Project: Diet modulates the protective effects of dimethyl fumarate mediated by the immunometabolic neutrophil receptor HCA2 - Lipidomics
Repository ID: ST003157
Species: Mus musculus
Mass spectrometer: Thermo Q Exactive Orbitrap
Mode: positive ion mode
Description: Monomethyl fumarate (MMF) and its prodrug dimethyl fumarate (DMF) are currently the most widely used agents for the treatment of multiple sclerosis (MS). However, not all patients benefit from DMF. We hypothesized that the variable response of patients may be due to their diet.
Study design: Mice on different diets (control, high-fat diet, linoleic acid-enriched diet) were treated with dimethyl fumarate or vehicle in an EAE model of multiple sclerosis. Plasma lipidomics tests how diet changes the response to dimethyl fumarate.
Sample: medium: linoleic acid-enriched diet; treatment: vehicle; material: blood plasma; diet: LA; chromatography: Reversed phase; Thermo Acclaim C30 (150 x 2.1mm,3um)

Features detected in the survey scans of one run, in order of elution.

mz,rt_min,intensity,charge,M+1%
485.262,4.68,2.9e5,-,-
718.242,4.68,2.8e5,1,43
742.437,4.68,2.6e5,-,-
523.395,4.68,2.6e5,-,-
562.325,4.68,2.2e5,-,-
572.367,4.68,2.2e5,-,-
339.153,4.68,2.0e5,-,-
437.358,4.73,1.0e6,1,31
1227.679,4.73,8.6e5,1,62
1205.698,4.77,1.1e6,1,61
284.294,4.77,6.8e5,-,-
542.320,4.77,4.6e5,1,32
453.317,4.77,3.6e5,-,-
626.413,4.77,2.3e5,-,-
457.959,4.77,2.0e5,-,-
578.416,4.79,7.6e6,1,34
600.398,4.79,4.7e6,1,29
515.309,4.79,3.0e6,1,26
590.356,4.79,8.9e5,1,33
790.557,4.79,6.5e5,1,53
541.324,4.79,4.4e5,-,-
812.540,4.79,4.3e5,-,-
389.971,4.79,2.8e5,-,-
860.540,4.79,2.7e5,1,47
838.556,4.79,2.4e5,1,76
810.525,4.79,2.3e5,-,-
849.345,4.79,2.2e5,-,-
1149.726,4.79,2.1e5,-,-
816.571,4.79,2.1e5,-,-
585.351,4.83,1.8e6,1,35
582.387,4.83,1.2e6,1,37
310.309,4.83,8.6e5,-,-
534.390,4.83,6.9e5,-,-
709.448,4.83,5.9e5,1,43
642.370,4.83,5.7e5,1,29
657.435,4.83,5.3e5,-,-
788.542,4.83,5.0e5,1,52
702.212,4.83,4.9e5,1,68
818.588,4.83,4.2e5,1,41
1160.733,4.83,3.3e5,-,-
919.384,4.83,3.1e5,-,-
1046.419,4.83,2.9e5,-,-
928.590,4.83,2.9e5,-,-
1127.463,4.83,2.8e5,-,-
887.574,4.83,2.8e5,-,-
836.537,4.83,2.7e5,1,54
725.516,4.83,2.7e5,-,-
893.372,4.83,2.5e5,-,-
915.171,4.83,2.4e5,-,-
893.773,4.83,2.2e5,-,-
1127.715,4.83,2.2e5,-,-
1034.403,4.83,2.1e5,-,-
875.762,4.83,2.1e5,-,-
854.551,4.83,2.0e5,-,-
601.468,4.83,2.0e5,-,-
683.504,4.83,2.0e5,-,-
712.411,4.85,2.1e6,1,38
660.398,4.85,1.6e6,1,44
702.382,4.85,3.4e5,-,-
780.398,4.85,3.3e5,-,-
866.754,4.85,3.0e5,-,-
729.401,4.85,3.0e5,-,-
902.581,4.85,2.7e5,-,-
379.280,4.85,2.3e5,-,-
984.629,4.85,2.2e5,-,-
667.476,4.90,2.7e6,1,41
413.264,4.90,3.0e5,-,-
1043.644,4.90,2.6e5,-,-
393.296,4.95,1.4e6,1,26
1338.710,4.95,8.2e5,1,62
1333.755,4.95,4.5e5,1,65
1011.612,4.98,1.7e6,1,64
1316.728,4.98,1.5e6,1,71
1132.716,4.98,3.1e5,-,-
1027.588,4.98,3.1e5,1,67
827.121,4.98,2.4e5,-,-
1182.751,4.98,2.1e5,-,-
844.933,4.98,2.1e5,-,-
645.494,5.00,5.3e6,1,38
1006.658,5.00,3.3e6,1,61
473.316,5.00,1.6e6,1,34
604.431,5.00,1.4e6,1,41
495.298,5.00,4.9e5,-,-
336.324,5.00,3.3e5,-,-
368.423,5.00,2.9e5,-,-
875.556,5.00,2.8e5,-,-
783.296,5.00,2.6e5,-,-
791.900,5.00,2.4e5,-,-
856.284,5.00,2.2e5,-,-
1034.657,5.00,2.2e5,-,-
774.290,5.00,2.2e5,-,-
999.574,5.03,3.5e6,1,62
369.350,5.03,2.8e6,1,30
552.308,5.03,1.5e6,1,35
511.281,5.03,1.5e6,1,27
616.175,5.03,1.3e6,1,43
1487.864,5.03,1.2e6,1,89
648.458,5.03,1.1e6,1,40
1067.561,5.03,8.9e5,1,61
631.162,5.03,6.3e5,1,48
443.101,5.03,5.2e5,-,-
994.618,5.03,4.4e5,1,72
1027.649,5.03,3.2e5,1,77
814.557,5.03,3.2e5,-,-
1035.413,5.03,2.9e5,-,-
853.538,5.03,2.8e5,-,-
809.511,5.03,2.6e5,-,-
818.518,5.03,2.4e5,-,-
941.342,5.03,2.4e5,2,75
930.336,5.03,2.3e5,2,77
748.546,5.03,2.2e5,-,-
765.485,5.03,2.2e5,-,-
915.578,5.03,2.1e5,-,-
990.381,5.03,2.1e5,-,-
818.717,5.03,2.1e5,-,-
800.502,5.03,2.0e5,-,-
946.354,5.03,2.0e5,-,-
1187.687,5.07,1.4e6,1,59
579.269,5.07,8.0e5,1,33
647.256,5.07,6.6e5,1,38
1209.669,5.07,5.9e5,-,-
991.387,5.07,4.5e5,-,-
1135.548,5.07,4.1e5,1,55
866.217,5.07,4.0e5,1,60
897.566,5.07,3.3e5,-,-
968.621,5.07,3.3e5,-,-
990.633,5.07,3.2e5,-,-
700.232,5.07,3.0e5,-,-
1023.651,5.07,3.0e5,-,-
878.264,5.07,2.9e5,-,-
736.455,5.07,2.8e5,-,-
809.912,5.07,2.8e5,-,-
818.315,5.07,2.6e5,-,-
800.906,5.07,2.4e5,-,-
862.544,5.07,2.3e5,-,-
792.100,5.07,2.3e5,-,-
893.567,5.07,2.2e5,-,-
511.374,5.07,2.1e5,-,-
930.586,5.07,2.1e5,2,65
836.127,5.07,2.0e5,-,-
809.712,5.07,2.0e5,-,-
1057.532,5.07,2.0e5,-,-
776.511,5.12,3.2e5,-,-
780.544,5.12,2.9e5,-,-
715.243,5.12,2.8e5,-,-
802.527,5.12,2.6e5,-,-
919.582,5.12,2.5e5,-,-
774.491,5.12,2.3e5,-,-
621.496,5.18,1.5e6,1,39
886.559,5.18,2.6e5,-,-
934.640,5.21,6.4e6,1,64
939.595,5.21,6.0e6,1,62
955.569,5.21,5.3e6,1,60
633.496,5.21,1.5e6,1,40
674.475,5.21,8.6e5,1,44
665.522,5.21,7.5e5,1,39
643.478,5.21,5.5e5,1,38
655.478,5.21,4.7e5,1,36
947.362,5.21,4.6e5,-,-
976.668,5.21,3.6e5,-,-
871.549,5.21,2.7e5,-,-
948.719,5.21,2.4e5,-,-
687.504,5.21,2.2e5,-,-
908.322,5.21,2.1e5,-,-
1024.406,5.24,3.5e5,-,-
1046.168,5.24,2.8e5,-,-
908.573,5.24,2.4e5,-,-
810.782,5.24,2.3e5,-,-
426.336,5.24,2.2e5,-,-
1138.724,5.24,2.2e5,-,-
536.407,5.24,2.1e5,-,-
554.334,5.27,4.0e5,-,-
914.343,5.27,3.8e5,-,-
904.692,5.27,2.7e5,-,-
592.433,5.31,6.4e5,1,31
722.532,5.31,4.8e5,1,38
936.356,5.31,4.3e5,-,-
1035.918,5.31,4.2e5,2,88
1034.911,5.31,2.9e5,-,-
1057.931,5.31,2.3e5,2,124
1057.679,5.31,2.2e5,2,128
1068.685,5.31,2.0e5,2,119
832.544,5.31,2.0e5,-,-
774.564,5.34,1.9e6,1,46
564.438,5.34,1.7e6,1,34
566.417,5.34,1.5e6,1,33
700.495,5.34,1.5e6,1,39
991.893,5.34,6.9e5,-,-
958.117,5.34,6.0e5,-,-
1024.912,5.34,6.0e5,2,73
991.137,5.34,5.8e5,-,-
968.872,5.34,5.8e5,2,80
969.123,5.34,5.7e5,2,125
1002.143,5.34,5.7e5,-,-
957.866,5.34,5.6e5,2,92
1001.892,5.34,5.5e5,2,87
990.885,5.34,5.5e5,-,-
979.879,5.34,4.9e5,2,117
678.515,5.34,4.8e5,-,-
946.859,5.34,4.8e5,-,-
1024.155,5.34,4.0e5,2,130
1046.925,5.34,3.6e5,2,95
946.608,5.34,3.6e5,-,-
1012.898,5.34,3.5e5,2,102
860.666,5.34,3.4e5,-,-
899.338,5.34,3.3e5,-,-
979.626,5.34,3.3e5,2,161
1047.177,5.34,3.3e5,-,-
1035.162,5.34,3.2e5,2,120
888.331,5.34,3.2e5,2,85
1023.904,5.34,3.2e5,-,-
588.400,5.34,3.0e5,-,-
935.600,5.34,2.9e5,2,171
827.523,5.34,2.7e5,-,-
1080.196,5.34,2.7e5,-,-
876.569,5.34,2.6e5,-,-
498.451,5.34,2.6e5,-,-
1012.650,5.34,2.6e5,2,182
845.132,5.34,2.5e5,-,-
1068.938,5.34,2.5e5,2,79
843.801,5.34,2.3e5,-,-
586.420,5.34,2.3e5,-,-
1045.918,5.34,2.2e5,-,-
1079.944,5.34,2.1e5,-,-
538.423,5.38,4.1e6,1,30
663.507,5.38,7.5e5,1,42
560.405,5.38,5.8e5,1,33
866.068,5.38,3.2e5,-,-
816.640,5.38,3.0e5,-,-
389.973,5.38,2.5e5,-,-
685.489,5.38,2.3e5,-,-
1003.151,5.40,6.5e5,-,-
694.502,5.40,4.8e5,-,-
981.389,5.44,5.7e5,-,-
772.615,5.44,2.6e5,-,-
451.339,5.50,1.7e6,1,26
510.451,5.50,4.1e5,1,39
684.502,5.52,1.2e6,1,39
959.125,5.52,8.8e5,-,-
790.559,5.52,8.1e5,1,47
958.873,5.52,7.6e5,2,78
970.132,5.52,7.6e5,-,-
981.138,5.52,7.4e5,-,-
947.867,5.52,6.7e5,2,72
991.640,5.52,5.5e5,2,130
992.395,5.52,5.3e5,-,-
947.111,5.52,5.2e5,2,122
914.091,5.52,3.7e5,-,-
913.840,5.52,3.4e5,-,-
662.520,5.52,3.3e5,-,-
903.085,5.52,3.3e5,-,-
728.588,5.52,3.1e5,-,-
924.595,5.52,3.1e5,-,-
1045.678,5.52,2.9e5,-,-
552.196,5.52,2.2e5,-,-
821.788,5.52,2.1e5,-,-
980.886,5.55,8.3e5,1,23
969.880,5.55,7.8e5,2,77
936.861,5.55,6.4e5,2,67
936.608,5.55,5.5e5,2,114
441.297,5.55,5.4e5,-,-
925.602,5.55,5.1e5,2,113
1001.650,5.55,4.5e5,-,-
981.641,5.55,4.0e5,-,-
924.847,5.55,3.9e5,2,99
902.833,5.55,3.0e5,-,-
484.435,5.55,2.4e5,-,-
1030.671,5.55,2.1e5,3,123
1233.731,5.59,1.1e6,1,62
816.574,5.59,8.7e5,1,50
1255.713,5.59,5.5e5,1,62
892.330,5.59,2.3e5,-,-
651.384,5.65,1.2e6,-,-
925.098,5.65,4.6e5,-,-
959.628,5.65,4.2e5,-,-
926.358,5.65,3.8e5,-,-
903.337,5.65,3.1e5,-,-
624.447,5.69,9.9e5,1,43
925.854,5.69,7.3e5,-,-
915.350,5.69,3.3e5,-,-
903.590,5.69,3.3e5,-,-
805.469,5.69,3.2e5,-,-
937.616,5.69,3.2e5,-,-
1015.996,5.69,3.0e5,3,114
1214.455,5.69,2.6e5,-,-
889.087,5.69,2.3e5,2,110
899.841,5.69,2.1e5,-,-
610.421,5.72,1.8e6,1,28
737.482,5.72,1.1e6,-,-
903.841,5.72,7.9e5,-,-
685.467,5.72,7.9e5,-,-
914.848,5.72,6.3e5,-,-
629.502,5.72,4.9e5,-,-
986.645,5.72,4.8e5,3,105
926.608,5.72,4.8e5,-,-
970.634,5.72,4.2e5,-,-
838.559,5.72,4.2e5,1,59
866.569,5.72,4.1e5,2,57
770.533,5.72,4.0e5,-,-
892.836,5.72,3.9e5,-,-
893.088,5.72,3.3e5,-,-
1081.036,5.72,3.3e5,-,-
959.876,5.72,3.1e5,-,-
910.597,5.72,3.0e5,-,-
921.598,5.72,3.0e5,-,-
1228.460,5.72,3.0e5,-,-
837.549,5.72,2.7e5,-,-
971.969,5.72,2.7e5,-,-
910.345,5.72,2.6e5,2,99
1183.426,5.72,2.4e5,-,-
1183.091,5.72,2.4e5,-,-
1212.443,5.72,2.0e5,-,-
915.601,5.72,2.0e5,-,-
755.560,5.76,7.6e6,1,50
782.497,5.76,4.5e6,1,60
776.579,5.76,4.4e6,1,42
760.515,5.76,4.2e6,1,58
480.278,5.76,3.4e6,1,31
798.562,5.76,2.8e6,1,45
750.507,5.76,2.3e6,1,46
740.445,5.76,2.1e6,1,37
738.534,5.76,2.0e6,1,48
498.288,5.76,2.0e6,1,33
613.384,5.76,1.4e6,-,-
800.578,5.76,1.3e6,-,-
850.484,5.76,1.2e6,1,52
688.431,5.76,1.0e6,1,50
796.547,5.76,9.6e5,1,42
772.489,5.76,9.1e5,-,-
462.267,5.76,8.9e5,-,-
972.304,5.76,8.6e5,-,-
844.556,5.76,8.4e5,1,42
820.547,5.76,8.4e5,1,56
682.486,5.76,8.1e5,-,-
866.318,5.76,7.7e5,1,34
918.472,5.76,7.2e5,1,61
780.553,5.76,7.0e5,-,-
720.519,5.76,6.1e5,-,-
935.853,5.76,6.0e5,-,-
811.789,5.76,5.6e5,-,-
915.100,5.76,5.6e5,-,-
800.782,5.76,4.9e5,-,-
811.034,5.76,4.8e5,-,-
768.516,5.76,4.5e5,-,-
897.568,5.76,4.4e5,-,-
842.590,5.76,4.1e5,-,-
1001.320,5.76,4.0e5,-,-
881.827,5.76,3.9e5,-,-
892.079,5.76,3.9e5,2,122
913.595,5.76,3.6e5,-,-
789.022,5.76,3.5e5,-,-
1243.470,5.76,3.2e5,-,-
1169.084,5.76,3.1e5,-,-
783.571,5.76,3.1e5,-,-
806.569,5.76,3.1e5,-,-
854.559,5.76,3.1e5,-,-
904.344,5.76,3.0e5,-,-
927.943,5.76,3.0e5,3,137
1184.097,5.76,2.9e5,3,121
932.608,5.76,2.9e5,-,-
794.530,5.76,2.9e5,-,-
878.581,5.76,2.9e5,-,-
1228.796,5.76,2.9e5,-,-
1154.410,5.76,2.7e5,3,110
819.593,5.76,2.7e5,-,-
1155.753,5.76,2.5e5,-,-
1242.800,5.76,2.4e5,-,-
921.854,5.76,2.4e5,-,-
1051.684,5.76,2.4e5,3,100
859.816,5.76,2.0e5,-,-
628.431,5.82,1.8e6,1,30
746.532,5.82,7.7e5,-,-
833.299,5.82,6.5e5,2,64
833.048,5.82,6.1e5,2,101
1076.038,5.82,4.3e5,-,-
840.457,5.82,3.8e5,-,-
904.094,5.82,3.2e5,2,114
827.528,5.82,3.1e5,-,-
1198.773,5.82,3.1e5,3,119
859.059,5.82,3.0e5,2,80
870.065,5.82,3.0e5,2,126
957.294,5.82,2.9e5,3,234
1213.786,5.82,2.7e5,-,-
877.074,5.82,2.6e5,2,165
1096.714,5.82,2.5e5,-,-
826.593,5.82,2.5e5,-,-
1214.120,5.82,2.5e5,-,-
754.468,5.82,2.1e5,-,-
673.527,5.86,1.1e7,1,42
360.323,5.86,8.0e6,-,-
606.449,5.86,6.2e6,1,37
695.509,5.86,4.0e6,1,42
1344.763,5.86,2.1e6,1,69
321.314,5.86,1.8e6,-,-
1366.745,5.86,1.3e6,1,68
1361.788,5.86,6.8e5,1,59
521.381,5.86,6.6e5,-,-
844.808,5.86,5.4e5,2,68
1061.028,5.86,5.1e5,-,-
942.953,5.86,4.3e5,-,-
